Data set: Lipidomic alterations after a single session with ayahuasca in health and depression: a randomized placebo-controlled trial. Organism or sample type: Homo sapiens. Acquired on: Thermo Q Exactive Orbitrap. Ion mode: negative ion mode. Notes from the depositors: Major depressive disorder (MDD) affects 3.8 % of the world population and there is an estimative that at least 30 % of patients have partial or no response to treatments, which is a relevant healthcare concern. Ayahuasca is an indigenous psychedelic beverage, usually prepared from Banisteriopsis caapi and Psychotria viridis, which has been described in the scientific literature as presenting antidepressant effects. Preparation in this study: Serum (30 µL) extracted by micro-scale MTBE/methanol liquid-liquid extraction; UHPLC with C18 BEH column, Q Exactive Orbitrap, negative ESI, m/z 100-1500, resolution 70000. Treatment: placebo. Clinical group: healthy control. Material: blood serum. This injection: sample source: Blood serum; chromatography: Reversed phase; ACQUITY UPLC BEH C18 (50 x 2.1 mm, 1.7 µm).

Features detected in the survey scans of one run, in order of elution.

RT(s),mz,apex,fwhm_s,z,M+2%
805,236.9923,2.5e6,17,-,-
805,360.9767,2.3e6,13,1,-
805,366.9936,2.1e6,13,1,-
805,187.0099,2.0e6,15,1,14
805,524.9827,1.5e6,10,-,-
805,254.9488,9.3e5,14,-,-
805,606.9862,8.5e5,9,-,-
806,442.9799,1.6e6,12,-,-
806,568.9480,1.1e6,8,1,-
806,703.0050,8.4e5,17,-,-
806,269.0132,6.4e5,13,-,-
806,476.9847,1.6e6,12,1,35
806,350.9479,1.6e6,16,1,37
806,574.9515,6.8e5,6,1,-
806,600.9692,6.3e5,9,-,-
806,334.9704,5.6e5,14,-,-
806,379.0037,5.5e5,13,-,-
806,656.9552,5.2e5,12,1,-
807,538.9986,5.6e6,16,1,-
807,283.0287,5.4e6,28,1,18
807,621.0018,2.4e6,16,-,-
807,696.9880,2.0e6,15,-,-
807,344.9991,9.2e5,12,1,-
807,514.9540,6.0e5,19,-,-
807,460.9888,5.7e5,15,-,-
807,314.9803,5.6e5,9,-,-
808,299.0062,3.0e7,29,1,2
808,441.0179,2.9e6,17,1,-
808,365.0316,1.5e6,20,1,24
808,775.6132,1.4e6,4,-,-
808,538.3490,1.4e6,3,-,-
808,540.3214,1.4e6,3,1,-
808,523.0209,1.3e6,15,1,16
808,432.9509,1.1e6,18,-,-
808,447.0349,5.9e5,20,-,-
808,203.9909,5.6e5,15,-,-
808,756.9962,5.3e5,9,-,-
808,201.0256,3.7e7,26,-,-
808,686.5691,9.3e5,6,-,-
808,681.0103,7.1e5,11,1,-
808,216.9889,5.9e5,21,-,-
808,659.5498,5.6e5,9,1,-
809,374.9922,3.2e7,20,1,2
809,456.9956,1.3e7,19,1,-
809,359.0148,1.1e7,18,1,13
809,203.0231,4.9e6,25,1,-
809,614.9847,4.2e6,16,1,5
809,517.0038,2.6e6,14,1,17
809,217.0390,2.0e6,27,-,-
809,599.0074,1.3e6,15,1,20
809,690.9708,9.9e5,13,1,-
809,302.9990,6.4e5,25,-,-
809,605.0241,5.2e5,13,-,-
809,854.9767,5.1e5,12,-,-
810,532.9816,4.9e6,16,1,-
810,778.9914,7.2e5,18,-,-
811,772.9742,1.1e6,13,-,-
811,501.0265,5.8e5,12,-,-
811,217.0030,2.2e8,28,1,1
811,220.9959,4.6e6,25,-,-
811,202.0263,4.0e6,25,1,-
811,378.9851,1.3e6,20,-,-
811,343.0371,1.0e6,15,-,-
814,674.9934,5.2e5,12,1,-
816,217.0118,1.0e6,23,-,-
816,216.9186,5.3e5,13,-,-
818,134.8651,9.6e5,13,-,-
819,132.8678,1.5e6,12,-,-
822,123.9020,7.8e5,18,-,-
826,276.9314,8.0e5,6,-,-
826,194.9281,7.8e5,6,-,-
827,254.9494,8.8e5,6,-,-
828,146.9659,1.4e7,13,-,-
